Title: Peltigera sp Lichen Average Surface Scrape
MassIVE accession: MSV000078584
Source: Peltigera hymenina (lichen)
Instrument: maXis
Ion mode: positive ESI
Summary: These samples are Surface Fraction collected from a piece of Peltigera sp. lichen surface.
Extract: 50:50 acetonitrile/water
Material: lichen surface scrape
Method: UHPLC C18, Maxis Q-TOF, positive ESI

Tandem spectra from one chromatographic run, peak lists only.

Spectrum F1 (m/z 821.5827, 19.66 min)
MZ: 158.9590 161.1061 164.9153 169.1182 217.9464 226.9493 227.9490 265.9705 306.1601 338.1444 339.2762 352.8343 380.2308 381.3083 388.2521 395.1970 441.3186 455.3646 465.2028 634.9056 650.9335 671.5294 737.5034 750.5327 775.7249 780.6997 801.3384 817.4991
relative abundance: 66.2 65.0 78.7 55.0 56.2 100.0 57.5 57.5 56.2 60.0 61.2 56.2 78.7 60.0 56.2 65.0 66.2 60.0 70.0 56.2 55.0 56.2 55.0 55.0 60.0 58.7 55.0 60.0

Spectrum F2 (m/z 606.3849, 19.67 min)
MZ: 101.9204 129.9826 149.0185 173.0776 181.0198 189.0535 265.1467 282.2707 294.9258 315.1262 337.1423 355.0698 404.9193 418.1940 442.2975 455.2796 470.9125 534.9543 535.4009 539.3762 557.5093 570.8502 576.8625 602.8969 603.4105 604.3802 604.4145 606.3910
relative abundance: 10.4 9.2 8.1 8.4 8.6 7.4 8.3 7.5 7.7 8.1 11.3 9.3 8.1 7.9 7.7 13.3 8.4 7.9 9.3 10.9 9.2 7.5 9.2 12.9 22.4 7.5 10.6 100.0

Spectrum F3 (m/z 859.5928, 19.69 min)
MZ: 158.9616 226.9498 227.0545 300.9759 313.3094 315.1758 362.9234 381.2796 420.8930 441.2978 442.3050 443.0599 443.3011 445.2957 447.3354 447.8951 466.2166 498.3697 498.8980 547.1022 586.2800 605.6125 606.3768 679.0224 687.4347 710.9272 775.5312 788.5722
relative abundance: 12.9 22.7 7.6 10.7 6.0 6.5 18.2 7.2 6.7 100.0 32.4 6.4 15.0 7.8 6.4 7.2 6.1 7.9 14.1 7.3 7.6 6.9 6.2 6.4 6.1 6.9 6.1 6.4

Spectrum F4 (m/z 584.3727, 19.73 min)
MZ: 116.0999 158.9693 174.9314 181.0359 212.0339 226.9521 246.2106 254.8835 310.9076 315.3029 316.2543 329.2405 353.2531 353.2942 379.0596 394.0345 432.3209 447.9005 469.9153 519.3943 541.4215 542.4471 554.3639 563.3613 571.5161 573.8881 581.3503 582.4139
relative abundance: 18.8 20.9 15.9 23.4 20.1 100.0 22.6 17.2 19.2 18.8 15.5 17.6 18.8 15.9 19.2 25.5 16.3 23.9 17.6 19.7 15.5 17.2 23.0 15.5 18.0 23.0 17.2 39.7

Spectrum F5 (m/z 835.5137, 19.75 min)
MZ: 154.1175 158.9615 158.9869 159.0889 173.0775 174.0753 175.0813 175.1182 226.9511 227.9476 258.2788 327.0196 354.1290 360.3398 362.9327 385.0507 400.3096 419.2122 430.9091 448.9316 479.4247 495.4589 566.8891 578.5024 634.8849 686.4509 702.8627 833.6832
relative abundance: 7.2 10.9 7.0 5.9 100.0 10.6 5.8 11.2 40.7 5.9 5.8 5.9 5.8 5.9 8.5 5.9 7.1 6.4 24.5 5.9 5.9 6.0 15.4 6.0 17.8 5.9 7.3 6.0

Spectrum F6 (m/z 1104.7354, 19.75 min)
MZ: 158.9609 162.0295 194.8428 226.9510 281.9297 336.9376 362.9252 405.2227 430.9130 437.0557 441.2966 442.2556 445.3668 467.2871 469.9239 498.1206 515.9059 583.8725 633.4019 685.4337 686.4387 687.4129 703.8915 763.4781 823.7194 1100.3740 1101.7124 1104.7469
relative abundance: 12.1 13.4 11.4 18.4 9.2 9.4 34.2 9.4 9.2 9.4 47.4 9.2 10.3 9.9 10.1 10.1 9.4 9.9 9.4 100.0 30.3 11.6 9.4 9.4 10.5 13.8 12.9 18.2

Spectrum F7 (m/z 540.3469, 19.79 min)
MZ: 129.9854 158.9605 222.9875 232.1264 265.1883 265.9959 268.9685 282.2590 299.3009 337.1352 362.9279 401.9448 440.3189 441.2960 442.2944 470.3238 471.3565 473.1194 475.1841 483.4721 492.3900 510.8528 523.3881 537.0314 537.3631 537.4097 537.5795 540.3548
relative abundance: 12.9 14.5 8.2 7.2 8.4 14.3 7.4 12.0 7.8 9.9 8.2 12.7 8.9 17.5 13.3 8.2 7.2 8.0 8.2 7.8 7.8 10.1 8.0 9.5 8.9 8.4 8.6 100.0

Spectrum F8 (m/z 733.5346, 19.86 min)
MZ: 106.9456 212.1781 218.1101 226.9511 233.1551 240.0649 286.9165 327.2487 337.1446 340.1113 347.2806 362.9183 366.2183 381.2974 430.9081 452.9451 474.3813 475.3828 590.7291 601.8931 621.0674 659.3468 730.6607 731.4592 731.5911 731.6399 731.9437 733.5400
relative abundance: 5.2 4.9 5.1 30.1 5.7 5.8 4.9 6.9 5.9 6.9 4.9 14.6 4.9 5.4 12.1 4.9 10.0 8.0 5.2 6.3 5.2 5.7 5.2 6.9 5.3 5.3 9.5 100.0

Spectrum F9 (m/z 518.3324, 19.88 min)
MZ: 66.0014 91.0752 158.9563 174.9362 175.0284 180.1260 226.9506 243.9357 259.1040 276.1439 302.8977 315.1217 354.9974 362.9200 385.0144 402.9649 448.9809 451.3097 452.3103 477.2859 477.3287 503.3880 507.3343 515.3591 515.4084 516.3676 516.4151 518.3392
relative abundance: 10.3 9.6 10.7 7.0 8.8 9.6 11.4 9.0 7.2 12.6 10.7 9.2 7.2 7.2 7.0 9.9 7.4 8.1 7.4 9.2 7.6 8.8 7.6 22.7 10.7 15.2 8.3 100.0

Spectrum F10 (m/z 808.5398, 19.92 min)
MZ: 146.1165 146.9821 147.1166 150.0821 150.1272 151.1313 158.9648 200.9550 226.9476 252.1264 265.9649 294.9427 325.9154 336.9265 341.1410 362.9164 430.9127 479.8169 498.9203 537.8998 566.8840 580.9711 599.2418 605.8992 746.5083 775.8465 806.9822 808.5465
relative abundance: 100.0 9.4 18.9 8.5 35.1 11.2 14.3 10.2 61.5 8.7 20.2 9.6 8.5 8.9 10.8 13.1 14.1 8.5 11.0 8.3 16.0 9.4 11.6 11.8 9.2 12.1 8.7 25.8

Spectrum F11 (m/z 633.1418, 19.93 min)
MZ: 128.9532 158.9632 177.8342 189.0443 226.9505 227.9464 269.0113 294.9272 301.0522 315.0914 316.0885 336.9930 362.9214 367.3333 374.1048 375.2451 430.9145 430.9736 431.9247 433.9288 498.9029 513.5602 533.5198 563.3918 566.0582 631.4386 631.4864 633.1481
relative abundance: 3.7 20.8 3.7 4.4 39.7 3.8 6.7 5.5 4.3 4.0 3.7 4.3 34.6 3.8 4.4 3.9 19.8 3.9 3.9 4.1 10.5 3.9 3.5 4.5 3.5 14.4 3.8 100.0

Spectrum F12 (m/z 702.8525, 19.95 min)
MZ: 158.9642 160.9623 189.1428 199.9914 226.9507 228.9450 267.8470 271.0160 294.9345 298.9113 327.8483 362.9291 363.9262 367.2226 370.1002 430.9136 431.9187 439.1475 498.9014 501.3291 566.8914 634.1490 634.8782 639.4867 640.4852 699.0110 699.5072 699.6500
relative abundance: 25.1 8.2 7.7 8.8 100.0 9.3 8.2 7.7 16.4 8.1 7.4 42.7 8.2 8.1 9.0 56.2 9.8 7.9 15.3 7.9 14.2 11.2 8.8 23.9 8.2 7.7 9.2 7.6

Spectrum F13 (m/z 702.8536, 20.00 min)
MZ: 158.9645 159.9662 226.9496 227.9520 242.9268 294.8232 294.9399 297.0728 329.0996 362.9246 422.5154 427.1181 430.9132 431.9254 432.9187 498.8924 500.9144 536.4560 538.3339 566.8868 634.8501 634.8862 639.4899 645.4252 698.9767 699.4905 701.0480 702.8570
relative abundance: 17.4 4.6 88.7 5.7 6.2 5.8 7.8 4.1 5.2 25.0 4.6 4.7 100.0 9.1 9.6 26.8 4.2 4.5 4.1 23.9 4.6 5.2 16.0 4.3 4.9 5.1 4.2 5.6

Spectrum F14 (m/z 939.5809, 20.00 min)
MZ: 158.9644 226.9504 265.9643 273.1634 275.1368 277.1046 277.1875 283.1273 320.8546 322.9932 323.1153 362.9190 401.1303 419.9541 430.9117 442.3058 447.9014 503.9120 509.3892 510.3799 510.4149 526.2252 667.1713 770.8358 838.8295 906.8136 918.8282 936.7365
relative abundance: 33.9 100.0 20.6 21.6 18.8 20.2 22.9 20.6 22.9 20.6 22.5 21.1 20.2 22.9 35.8 20.6 23.4 21.1 20.2 35.8 24.8 24.8 22.0 20.2 31.2 29.4 25.2 23.4

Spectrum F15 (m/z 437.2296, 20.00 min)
MZ: 175.0157 184.8802 226.9489 231.0879 298.9694 300.9619 301.3211 315.1458 354.8334 356.3460 357.3524 371.1631 372.1540 389.8459 391.1202 391.2501 421.3339 435.2358 435.2807 435.3367 437.2342
relative abundance: 7.2 8.4 8.8 7.6 9.8 7.2 7.6 8.2 7.4 7.0 16.6 9.4 8.2 7.0 8.4 9.6 7.4 8.4 8.4 5.2 100.0

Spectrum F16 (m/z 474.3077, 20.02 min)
MZ: 135.0102 149.0546 163.1483 185.8825 200.9507 207.0034 208.9408 226.9497 228.9562 270.9790 288.1116 351.2015 404.9293 405.3419 409.2261 409.2905 409.3711 422.3753 430.9305 433.3101 435.2506 435.2893 438.2746 453.4839 471.3174 471.3649 472.2599 474.3140
relative abundance: 10.3 7.4 7.4 8.1 13.9 8.9 8.5 19.1 8.3 8.3 8.7 7.8 10.5 8.1 8.5 9.9 10.7 8.1 11.7 8.5 8.5 7.8 11.3 10.1 18.3 8.7 10.5 100.0

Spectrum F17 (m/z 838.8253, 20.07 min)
MZ: 130.0559 158.9637 173.0770 174.0812 175.1221 176.8900 220.8026 226.9497 227.9531 242.9327 243.9430 259.9270 281.9434 286.9442 287.1162 294.9386 339.1548 362.9258 430.9106 498.9000 502.9648 566.8900 634.8709 702.8668 703.8561 770.8410 835.7753 838.8334
relative abundance: 6.7 9.6 100.0 14.6 9.2 5.7 6.4 58.9 7.7 6.3 5.5 6.7 5.5 6.8 6.5 5.5 6.0 22.5 18.2 21.3 6.2 51.9 10.5 29.9 9.9 13.2 6.7 5.7

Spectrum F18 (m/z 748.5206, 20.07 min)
MZ: 158.9632 200.8560 207.1268 228.1261 244.9129 264.9325 270.9859 318.0226 336.9920 339.1512 343.1140 382.8818 387.2640 427.9037 439.1465 474.9403 477.2302 495.3033 496.3447 498.3193 587.4661 614.8449 659.4968 668.5439 685.4338 686.4289 702.8455 731.5203
relative abundance: 78.3 49.5 61.9 45.4 47.4 45.4 63.9 51.5 55.7 51.5 46.4 44.3 44.3 63.9 48.4 47.4 66.0 54.6 53.6 60.8 100.0 54.6 47.4 45.4 97.9 57.7 63.9 50.5

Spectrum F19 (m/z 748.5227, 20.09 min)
MZ: 145.0866 147.1123 191.1430 226.9478 295.9311 301.2481 311.9362 352.8897 380.3156 410.0160 430.9006 439.4467 441.2973 488.3598 502.4871 543.3320 595.4953 616.4943 640.4986 681.1854 685.4274 729.0082 729.6801 745.4691 745.6321 746.4783 746.5269 748.5327
relative abundance: 3.7 3.3 3.5 9.7 4.1 3.5 4.0 3.9 3.6 4.1 3.7 4.0 3.4 3.7 4.0 3.4 3.7 4.3 4.2 4.0 10.8 4.6 4.2 3.7 3.4 3.7 3.5 100.0

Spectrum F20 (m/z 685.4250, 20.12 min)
MZ: 95.0847 129.0502 133.1017 158.9636 257.1190 277.2041 331.3240 345.6927 362.9363 378.2425 384.0282 432.2176 485.9095 498.8850 502.8896 518.5012 539.8868 551.3000 559.7439 568.4656 614.5053 615.5320 617.5533 619.4293 629.2562 648.3716 681.5451 681.8932
relative abundance: 45.0 53.7 43.7 57.5 66.3 57.5 56.3 56.3 100.0 45.0 53.7 45.0 51.3 77.5 58.8 53.7 50.0 63.8 47.5 92.5 55.0 48.8 45.0 45.0 62.5 55.0 46.3 61.2

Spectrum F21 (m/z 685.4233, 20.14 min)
MZ: 95.9639 158.9633 173.0801 209.8918 226.9445 252.9488 265.1305 265.9576 362.9306 384.1374 429.2887 430.8985 431.9196 473.7588 480.1441 480.3447 481.2044 483.9109 509.3822 539.6555 543.4675 562.3604 578.0439 594.8214 596.8522 617.5482 619.5828 630.2001
relative abundance: 57.1 74.3 68.6 64.3 100.0 58.6 55.7 57.1 55.7 62.9 71.4 72.9 65.7 54.3 61.4 58.6 55.7 71.4 57.1 74.3 57.1 90.0 68.6 61.4 62.9 55.7 58.6 62.9

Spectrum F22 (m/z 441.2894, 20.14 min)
MZ: 119.0783 135.1115 149.1376 158.9655 178.1632 191.1818 205.1923 210.1832 211.0700 224.1308 227.1324 238.9016 243.0106 249.1833 252.8033 260.9373 306.8995 351.1166 352.6847 353.1783 371.1643 412.8346 421.3652 421.4524 438.2243 439.2477 439.3122 439.3817
relative abundance: 38.2 47.1 57.9 43.1 39.2 51.0 40.2 35.3 40.2 48.1 38.2 41.2 34.3 38.2 45.1 34.3 75.5 51.0 65.7 51.0 100.0 35.3 84.3 36.3 76.5 33.3 62.8 31.4

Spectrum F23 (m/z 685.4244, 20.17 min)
MZ: 116.9227 129.9900 133.1703 135.0025 158.9687 204.8727 216.9393 235.0345 266.0544 280.8774 306.8912 341.2471 362.9154 409.1297 410.9877 417.8758 454.8372 461.2693 469.0088 490.9229 498.2707 547.0870 614.3856 615.5010 619.3586 664.4379 681.5541 683.4572
relative abundance: 94.2 88.5 86.5 84.6 86.5 75.0 76.9 84.6 73.1 73.1 78.8 90.4 86.5 96.2 73.1 100.0 84.6 92.3 76.9 82.7 75.0 76.9 76.9 78.8 76.9 86.5 84.6 78.8

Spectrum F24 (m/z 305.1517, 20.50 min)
MZ: 98.9482 143.8554 176.8501 188.8739 190.8739 205.9166 211.8653 224.8727 224.9354 230.2893 237.0495 237.8745 239.9727 244.9406 245.8968 247.8743 258.8927 261.9085 263.8978 269.9315 274.0148 276.8851 278.9026 280.8662 281.8805 289.8473 297.8616 305.1560
relative abundance: 3.8 3.0 3.3 4.3 4.2 2.9 4.0 3.3 3.6 3.2 3.2 5.4 3.0 3.6 6.1 3.0 3.4 4.1 4.3 4.3 3.4 3.1 4.2 11.2 7.6 3.4 3.3 100.0
